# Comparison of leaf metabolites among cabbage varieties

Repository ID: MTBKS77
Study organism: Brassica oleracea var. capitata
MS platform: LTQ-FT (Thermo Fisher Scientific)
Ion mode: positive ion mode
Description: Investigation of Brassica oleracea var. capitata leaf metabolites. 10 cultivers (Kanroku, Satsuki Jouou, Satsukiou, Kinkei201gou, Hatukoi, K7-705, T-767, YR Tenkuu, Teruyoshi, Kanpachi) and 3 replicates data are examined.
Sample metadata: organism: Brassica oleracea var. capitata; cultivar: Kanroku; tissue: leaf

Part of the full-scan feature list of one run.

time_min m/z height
36.08 664.491 2.3e4
36.11 850.544 2.0e4
36.11 835.535 1.3e4
36.14 249.206 2.8e4
36.14 1119.649 1.3e4
36.14 1126.688 1.0e4
36.14 726.389 7.0e3
36.14 271.188 5.8e3
36.18 811.439 8.5e3
36.18 811.877 7.3e3
36.18 235.186 7.1e3
36.21 707.430 6.7e3
36.25 382.029 2.3e4
36.25 1133.742 1.6e4
36.25 1147.758 6.3e3
36.28 309.997 1.7e4
36.28 391.284 9.6e3
36.31 610.296 1.6e4
36.31 267.236 1.3e4
36.31 376.021 9.6e3
36.35 631.396 1.2e4
36.38 610.273 2.0e4
36.38 709.449 1.1e4
36.41 551.853 2.9e4
36.41 267.236 2.4e4
36.41 380.022 2.3e4
36.41 707.433 5.8e3
36.47 790.380 3.5e4
36.47 621.353 2.6e4
36.47 724.491 2.1e4
36.47 271.188 1.8e4
36.47 1123.718 1.4e4
36.47 833.500 1.4e4
36.47 249.208 9.8e3
36.47 810.955 9.6e3
36.50 382.029 2.7e4
36.50 726.507 2.4e4
36.50 249.204 1.8e4
36.50 280.248 1.8e4
36.50 404.196 1.7e4
36.50 249.201 1.1e4
36.53 308.000 2.1e4
36.55 541.281 4.0e4
36.55 811.401 1.5e4
36.58 639.258 4.7e4
36.58 236.182 3.1e4
36.61 253.077 4.7e4
36.61 1123.596 2.7e4
36.61 726.345 2.6e4
36.64 379.028 1.8e4
36.64 266.236 1.6e4
36.66 381.035 4.0e4
36.66 495.114 2.3e4
36.69 506.176 3.2e4
36.69 1126.685 2.3e4
36.72 1495.779 4.0e4
36.72 726.325 2.6e4
36.72 380.038 1.9e4
36.72 861.340 1.8e4
36.75 253.074 1.5e4
36.78 493.116 2.1e4
36.83 609.270 4.9e4
36.89 540.593 1.7e4
36.89 1125.614 8.1e3
36.92 378.017 9.2e3
36.98 726.377 8.2e3
37.01 249.206 2.4e4
37.01 198.185 9.8e3
37.04 315.093 1.6e4
37.07 308.000 2.1e4
37.07 664.490 1.9e4
37.07 1102.619 1.4e4
37.07 142.097 8.5e3
37.07 579.269 6.3e3
37.10 1119.765 9.1e3
37.10 609.236 7.7e3
37.10 727.331 5.7e3
37.16 541.281 2.8e4
37.19 223.532 9.5e3
37.19 810.955 8.2e3
37.22 476.277 4.4e4
37.22 463.130 1.0e4
37.22 671.465 7.6e3
37.25 597.487 8.2e3
37.28 812.420 1.2e4
37.28 1124.722 1.0e4
37.31 551.351 3.7e4
37.31 236.180 1.3e4
37.31 608.267 1.3e4
37.31 546.278 8.5e3
37.31 811.902 8.3e3
37.34 249.206 2.0e4
37.34 834.408 1.0e4
37.34 726.345 1.0e4
37.37 1147.758 9.0e3
37.37 382.036 6.2e3
37.40 710.471 7.4e3
37.44 308.000 2.5e4
37.44 1495.782 1.7e4
37.44 224.186 1.4e4
37.44 640.286 9.9e3
37.44 376.288 9.6e3
37.44 834.504 8.8e3
37.47 309.997 2.1e4
37.50 381.035 3.6e4
37.50 343.266 9.6e3
37.54 728.365 1.1e4
37.54 469.339 7.7e3
37.57 382.029 2.7e4
37.57 495.114 2.0e4
37.57 327.271 1.3e4
37.57 1118.763 1.2e4
37.60 470.357 3.4e4
37.60 540.604 1.6e4
37.60 610.211 1.2e4
37.60 545.944 9.1e3
37.60 391.284 7.5e3
37.60 540.957 6.9e3
37.60 559.340 6.1e3
37.63 573.487 7.9e3
37.63 267.236 7.8e3
37.67 834.504 8.6e3
37.67 1123.749 7.6e3
37.67 628.194 6.2e3
37.70 810.436 1.5e4
37.70 254.089 1.3e4
37.70 341.250 9.3e3
37.70 540.622 8.1e3
37.74 1139.570 6.1e3
37.80 249.206 2.0e4
37.80 726.345 1.2e4
37.80 551.330 8.1e3
37.80 611.264 6.2e3
37.84 671.464 1.1e4
37.84 610.305 1.1e4
37.87 612.208 1.8e4
37.90 309.997 1.7e4
37.90 235.186 1.0e4
37.90 745.501 9.7e3
37.90 726.377 9.3e3
37.94 389.111 1.6e4
37.94 449.265 1.1e4
37.94 1219.777 7.6e3
37.97 599.409 1.9e4
37.97 308.000 1.9e4
37.97 480.156 9.8e3
38.00 540.927 1.0e4
38.03 249.206 2.5e4
38.03 811.439 5.9e3
38.07 315.093 1.5e4
38.07 381.030 1.0e4
38.07 545.944 9.4e3
38.07 1118.793 7.5e3
38.10 835.520 1.2e4
38.10 235.174 1.0e4
38.10 810.955 7.9e3
38.13 610.296 1.4e4
38.13 540.604 1.4e4
38.13 640.287 8.3e3
38.16 308.000 1.9e4
38.16 223.529 1.4e4
38.16 541.615 1.2e4
38.16 254.089 9.9e3
38.20 551.351 3.7e4
38.20 391.284 7.8e3
38.23 1118.647 2.3e4
38.23 380.040 1.5e4
38.23 709.467 1.2e4
38.23 469.347 8.0e3
38.26 308.000 2.3e4
38.26 379.044 1.3e4
38.26 198.185 9.3e3
38.26 1124.752 8.0e3
38.29 811.878 9.4e3
38.29 626.278 8.7e3
38.29 579.269 6.7e3
38.36 608.267 1.2e4
38.36 603.365 1.0e4
38.40 615.404 2.1e4
38.40 1119.766 8.8e3
38.43 818.413 2.5e4
38.43 1101.767 7.9e3
38.46 811.902 1.1e4
38.46 345.282 1.0e4
38.46 341.250 9.7e3
38.46 254.089 8.0e3
38.50 327.271 9.5e3
38.53 540.957 1.0e4
38.53 381.024 5.9e3
38.56 709.447 1.3e4
38.56 611.264 8.5e3
38.56 266.228 8.0e3
38.56 1118.793 5.8e3
38.60 308.000 2.2e4
38.60 834.504 1.2e4
38.60 378.048 5.7e3
38.63 382.029 3.0e4
38.63 223.531 1.2e4
38.63 726.377 1.2e4
38.63 640.286 1.1e4
38.66 811.439 1.0e4
38.69 249.206 1.7e4
38.73 480.157 8.5e3
38.73 143.118 5.7e3
38.76 1119.765 1.0e4
38.82 1121.731 1.7e4
38.82 338.341 1.5e4
38.82 545.943 1.3e4
38.82 224.186 1.3e4
38.86 541.281 4.0e4
38.86 836.538 1.4e4
38.86 610.211 1.1e4
38.86 834.477 6.5e3
38.89 478.292 3.1e4
38.89 1118.764 1.3e4
38.89 709.509 5.4e3
38.92 236.176 6.2e3
38.95 376.022 1.2e4
38.99 551.351 3.5e4
39.02 612.289 1.3e4
39.02 343.266 1.1e4
39.05 733.465 1.0e4
39.05 710.470 8.8e3
39.05 345.282 8.4e3
39.09 338.341 2.1e4
39.09 1101.767 1.1e4
39.09 611.264 8.5e3
39.12 389.111 1.1e4
39.15 1146.753 9.9e3
39.15 611.300 7.5e3
39.19 608.268 1.1e4
39.22 266.232 4.3e4
39.22 495.114 1.5e4
39.22 712.490 7.2e3
39.25 382.029 3.0e4
39.25 309.997 2.0e4
39.25 696.468 1.0e4
39.25 391.284 9.2e3
39.29 377.047 1.2e4
39.29 1120.651 9.5e3
39.32 376.287 1.1e4
39.32 709.497 1.0e4
39.32 710.471 7.3e3
39.35 546.278 1.5e4
39.35 545.943 9.1e3
39.39 641.270 1.7e4
39.39 626.279 1.0e4
39.39 609.236 9.5e3
39.39 640.283 9.3e3
39.42 266.232 3.3e4
39.42 249.206 1.7e4
39.42 810.454 9.2e3
39.42 376.051 6.6e3
39.45 811.905 1.5e4
39.45 1140.697 8.5e3
39.48 707.433 1.1e4
39.48 378.018 8.7e3
39.51 478.292 4.0e4
39.51 338.341 2.8e4
39.51 376.021 8.3e3
39.51 469.339 8.1e3
39.51 266.228 6.4e3
39.55 249.206 2.2e4
39.55 378.047 1.6e4
39.55 723.459 8.4e3
39.58 726.377 9.5e3
39.58 223.526 8.0e3
39.58 811.877 7.2e3
39.61 834.505 1.1e4
39.61 469.361 6.4e3
39.61 338.334 6.3e3
39.67 541.614 9.7e3
39.70 699.459 9.2e3
39.70 559.340 7.4e3
39.74 308.000 2.6e4
39.74 1125.605 7.7e3
39.77 715.456 1.1e4
39.77 834.476 9.4e3
39.77 561.818 8.2e3
39.80 380.037 2.1e4
39.80 540.604 1.5e4
39.80 834.408 9.1e3
39.80 469.347 7.5e3
39.80 811.442 6.3e3
39.83 338.341 3.9e4
39.86 610.273 1.6e4
39.86 480.156 1.6e4
39.86 235.185 1.0e4
39.86 540.928 9.9e3
39.89 382.029 3.0e4
39.89 249.206 1.7e4
39.89 726.344 9.3e3
39.89 779.577 5.6e3
39.92 609.291 4.3e4
39.92 493.116 1.4e4
39.92 327.271 1.2e4
39.92 345.281 1.0e4
39.92 726.390 6.3e3
39.96 266.232 4.1e4
39.96 1141.658 2.1e4
39.96 389.111 1.4e4
39.96 1101.737 1.1e4
39.96 727.330 6.5e3
39.99 745.501 1.4e4
39.99 343.266 1.4e4
39.99 1139.574 9.6e3
40.02 253.086 3.1e4
40.05 338.341 4.7e4
40.05 1119.766 1.1e4
40.05 712.491 7.8e3
40.05 1120.658 6.3e3
40.08 1123.717 2.0e4
40.08 311.994 7.9e3
40.08 1125.604 5.4e3
40.11 1104.706 1.4e4
40.11 709.496 9.0e3
40.11 223.530 8.5e3
40.14 249.206 1.8e4
40.14 694.452 1.4e4
40.14 628.194 1.1e4
40.14 338.334 7.2e3
40.14 1124.757 5.3e3
40.17 834.477 9.9e3
40.17 1118.795 7.6e3
40.17 378.048 6.0e3
40.17 382.037 5.7e3
40.21 379.044 1.1e4
40.21 376.022 1.1e4
40.21 540.603 1.1e4
40.21 710.471 1.0e4
40.21 811.439 6.0e3
40.24 309.997 2.2e4
40.24 640.286 6.6e3
40.27 551.351 3.3e4
40.27 723.460 1.3e4
40.30 266.232 3.6e4
40.30 495.114 1.2e4
40.30 609.237 1.0e4
40.33 633.376 9.7e3
40.33 540.622 7.7e3
40.33 469.339 6.8e3
40.36 308.000 2.2e4
40.36 717.471 7.1e3
40.36 338.346 5.4e3
40.39 779.561 1.0e4
40.39 834.504 8.6e3
40.39 812.421 7.3e3
40.42 1101.630 1.3e4
40.42 669.448 1.2e4
40.42 378.018 9.9e3
40.42 1101.766 8.3e3
40.45 416.213 3.2e4
40.47 432.225 3.5e4
40.47 253.086 2.4e4
40.47 532.272 1.3e4
40.47 532.305 9.2e3
40.47 1118.796 7.3e3
40.50 446.253 3.8e4
40.50 415.200 3.6e4
40.50 794.236 3.1e4
40.50 308.000 2.7e4
40.50 867.372 2.1e4
40.50 792.199 1.8e4
40.50 315.093 1.8e4
40.50 376.022 1.2e4
40.50 1119.768 8.6e3
40.50 810.955 7.1e3
40.50 810.341 6.3e3
40.50 1102.770 5.7e3
40.53 649.385 4.3e4
40.53 253.086 2.8e4
40.53 376.306 2.4e4
40.53 299.149 2.2e4
40.53 432.229 2.2e4
40.53 460.269 2.1e4
40.53 1018.019 2.0e4
40.53 790.202 1.9e4
40.53 389.111 1.6e4
40.53 1192.745 1.6e4
40.53 699.460 1.0e4
40.53 608.267 7.0e3
40.56 382.029 3.1e4
40.56 235.186 8.4e3
40.56 307.993 5.9e3
40.58 532.348 1.4e4
40.58 790.226 9.6e3
40.58 432.217 7.7e3
40.61 223.528 1.2e4
40.64 341.250 1.4e4
40.67 609.412 1.8e4
40.67 1495.809 1.6e4
40.67 711.487 1.3e4
40.67 1124.754 1.1e4
40.67 633.376 9.7e3
40.70 1101.618 1.6e4
40.70 378.018 1.1e4
40.70 540.929 8.3e3
40.70 359.261 8.0e3
40.70 377.046 7.8e3
40.73 818.914 2.3e4
